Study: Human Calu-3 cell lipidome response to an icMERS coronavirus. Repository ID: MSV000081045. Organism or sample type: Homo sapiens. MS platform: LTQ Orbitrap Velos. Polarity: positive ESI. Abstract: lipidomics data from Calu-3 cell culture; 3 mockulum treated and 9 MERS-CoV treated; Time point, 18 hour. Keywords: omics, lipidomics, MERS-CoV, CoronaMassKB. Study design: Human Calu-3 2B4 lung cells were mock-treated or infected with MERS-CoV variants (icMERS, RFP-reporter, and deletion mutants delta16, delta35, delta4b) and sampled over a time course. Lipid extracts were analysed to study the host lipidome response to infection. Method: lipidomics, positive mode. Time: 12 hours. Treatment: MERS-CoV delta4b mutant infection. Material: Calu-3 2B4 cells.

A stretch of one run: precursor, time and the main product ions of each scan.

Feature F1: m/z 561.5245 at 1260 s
# mz	relative abundance
245.2102	44
246.2314	82
263.2645	97
264.2368	147
265.2469	76
280.2664	534
281.2713	999
282.2671	535

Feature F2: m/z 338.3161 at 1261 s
# mz	relative abundance
82.9836	88
137.0339	172
176.1755	150
211.9948	138
224.0490	98
226.2846	248
228.9075	100
231.2330	99
240.0282	132
254.2819	98
255.1848	124
259.2578	128
268.1997	189
279.1869	83
281.2582	143
282.3230	104
292.1914	87
296.1736	140
303.3684	417
310.2676	406
320.3598	999
321.3581	851

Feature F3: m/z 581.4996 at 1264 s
# mz	relative abundance
301.2730	175
302.1691	399
355.4195	111
391.4436	118
409.3093	114
438.5386	149
441.4467	155
461.3866	159
462.5288	119
463.6891	170
481.3934	109
483.4219	269
484.2831	234
496.0281	227
521.5198	548
522.3312	178
523.3855	208
525.2651	297
535.5872	132
545.6702	141
563.6342	999
564.5417	707

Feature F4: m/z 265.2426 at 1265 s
# mz	relative abundance
95.0834	101
109.0600	161
121.1346	71
122.1214	62
123.0395	100
124.0221	113
136.1811	72
137.1603	105
138.0885	109
149.1191	83
150.1037	131
151.1143	99
152.1009	78
162.1634	81
163.1262	99
164.1862	134
165.1623	103
166.1636	115
176.1533	73
245.2524	116
246.2374	936
247.2279	999

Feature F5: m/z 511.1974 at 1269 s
# mz	relative abundance
184.0573	161
455.2232	999
492.4489	364
493.4432	387

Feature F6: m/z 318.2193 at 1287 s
# mz	relative abundance
97.1279	55
106.1165	53
137.1153	57
168.1455	43
177.1407	76
184.1116	70
192.1452	79
258.1691	140
262.1527	110
268.2853	122
281.8292	40
283.2071	109
290.3198	49
300.3150	999
301.1894	210

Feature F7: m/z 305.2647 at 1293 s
# mz	relative abundance
204.1680	53
270.2288	204
287.2442	150
288.2049	999

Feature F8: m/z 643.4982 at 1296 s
# mz	relative abundance
378.3421	50
445.3608	123
531.4044	999
557.5173	110

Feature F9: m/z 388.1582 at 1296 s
# mz	relative abundance
107.9666	10
370.2748	8
388.1603	999

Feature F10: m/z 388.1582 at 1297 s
# mz	relative abundance
265.0640	56
303.2433	999
304.2733	54
314.3560	65
330.3738	60
359.2833	40
370.4089	607
371.3130	535

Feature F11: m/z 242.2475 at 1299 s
# mz	relative abundance
57.0443	112
71.0825	159
88.0469	620
102.0797	544
111.1411	113
115.0213	136
116.1128	194
123.0928	71
126.0286	125
128.0791	68
144.0662	216
145.0589	71
158.1667	132
165.1837	129
167.0934	172
172.9144	155
185.2336	98
186.2235	273
200.1683	181
214.1479	350
224.2747	999
225.2556	918

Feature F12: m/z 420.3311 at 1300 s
# mz	relative abundance
171.0811	429
266.2958	304
403.3184	999
